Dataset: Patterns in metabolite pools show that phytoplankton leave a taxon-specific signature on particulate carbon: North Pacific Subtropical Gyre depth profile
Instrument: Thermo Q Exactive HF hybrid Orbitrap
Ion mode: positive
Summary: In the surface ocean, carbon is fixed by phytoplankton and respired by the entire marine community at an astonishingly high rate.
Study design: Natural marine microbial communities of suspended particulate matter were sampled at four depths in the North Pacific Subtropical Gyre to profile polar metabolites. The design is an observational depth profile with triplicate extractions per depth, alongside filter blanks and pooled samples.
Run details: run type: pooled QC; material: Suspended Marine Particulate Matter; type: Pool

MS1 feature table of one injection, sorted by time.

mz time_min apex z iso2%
111.541 8.34 4.5e4 - -
214.115 8.34 2.2e4 - -
183.140 8.34 4.6e4 - -
99.014 8.34 2.6e4 - -
141.984 8.36 2.5e4 - -
111.021 8.36 2.2e5 - -
184.133 8.36 1.9e4 - -
188.564 8.37 8.9e4 - -
143.011 8.37 4.5e4 - -
274.090 8.37 2.7e4 - -
183.989 8.38 2.0e4 - -
99.014 8.39 2.8e4 - -
229.199 8.41 3.5e4 - -
111.021 8.42 2.1e5 - -
217.122 8.42 2.3e4 - -
315.159 8.43 1.1e5 1 -
250.178 8.43 4.2e4 - -
216.096 8.43 3.9e4 - -
415.233 8.43 2.6e4 - -
349.201 8.43 1.9e4 - -
140.021 8.43 8.4e4 - -
273.254 8.43 2.2e4 - -
367.212 8.43 2.2e4 - -
193.159 8.43 2.1e4 - -
175.148 8.43 1.7e4 - -
228.196 8.44 2.8e5 - -
234.204 8.44 2.4e4 - -
211.170 8.44 2.1e4 - -
141.984 8.45 2.7e4 - -
208.040 8.49 3.0e5 1 -
183.989 8.49 2.9e4 - -
172.115 8.49 2.3e4 - -
111.522 8.49 1.9e4 - -
316.249 8.49 2.4e4 - -
415.212 8.50 2.1e4 - -
103.032 8.51 2.9e4 - -
123.046 8.51 2.4e4 - -
528.375 8.52 3.1e4 1 -
172.170 8.52 5.4e4 - -
185.024 8.52 3.2e4 - -
269.211 8.52 3.1e4 1 -
197.020 8.52 2.3e4 - -
351.217 8.52 1.8e4 - -
111.522 8.52 1.8e4 - -
440.286 8.53 6.6e4 1 -
91.030 8.53 5.3e4 - -
141.984 8.53 2.2e4 - -
199.988 8.54 2.1e5 - -
188.564 8.54 6.3e4 - -
276.015 8.54 4.5e4 - -
111.021 8.55 2.0e5 - -
136.062 8.56 3.1e5 1 -
141.047 8.56 8.6e4 - -
375.217 8.56 6.3e4 1 -
167.999 8.56 5.9e4 - -
127.050 8.56 5.8e4 - -
240.196 8.56 1.8e4 - -
235.133 8.56 1.5e5 1 -
217.122 8.56 6.3e4 - -
349.195 8.56 5.1e4 1 -
271.003 8.56 2.9e4 - -
123.046 8.56 2.5e4 - -
191.107 8.56 2.3e4 - -
199.112 8.56 2.2e4 - -
189.128 8.56 2.0e4 - -
111.117 8.57 2.7e4 - -
199.170 8.58 4.6e4 - -
141.984 8.58 2.2e4 - -
284.041 8.58 4.8e4 - -
361.238 8.59 2.0e4 - -
343.227 8.60 8.7e4 1 -
356.243 8.60 7.1e4 1 -
396.275 8.60 3.2e4 1 -
325.216 8.60 3.2e4 - -
237.112 8.60 1.8e4 - -
311.186 8.61 2.7e5 1 -
216.096 8.61 4.1e4 - -
599.305 8.61 3.1e4 - -
333.167 8.61 2.6e4 - -
593.296 8.61 2.5e4 - -
209.117 8.61 1.9e4 - -
401.230 8.61 1.8e4 - -
245.175 8.61 1.9e4 - -
412.166 8.63 1.7e4 - -
343.154 8.63 2.0e4 - -
141.984 8.64 2.1e4 - -
91.030 8.65 5.7e4 - -
343.296 8.68 1.0e5 1 -
181.122 8.68 2.4e4 - -
201.589 8.68 2.1e4 - -
123.046 8.68 1.9e4 - -
351.217 8.68 4.2e4 1 -
333.206 8.68 2.3e4 - -
141.984 8.68 2.2e4 - -
111.522 8.70 1.8e4 - -
91.030 8.71 5.1e4 - -
277.180 8.71 2.2e4 - -
123.046 8.73 1.9e4 - -
482.369 8.74 1.9e4 - -
183.989 8.74 1.8e4 - -
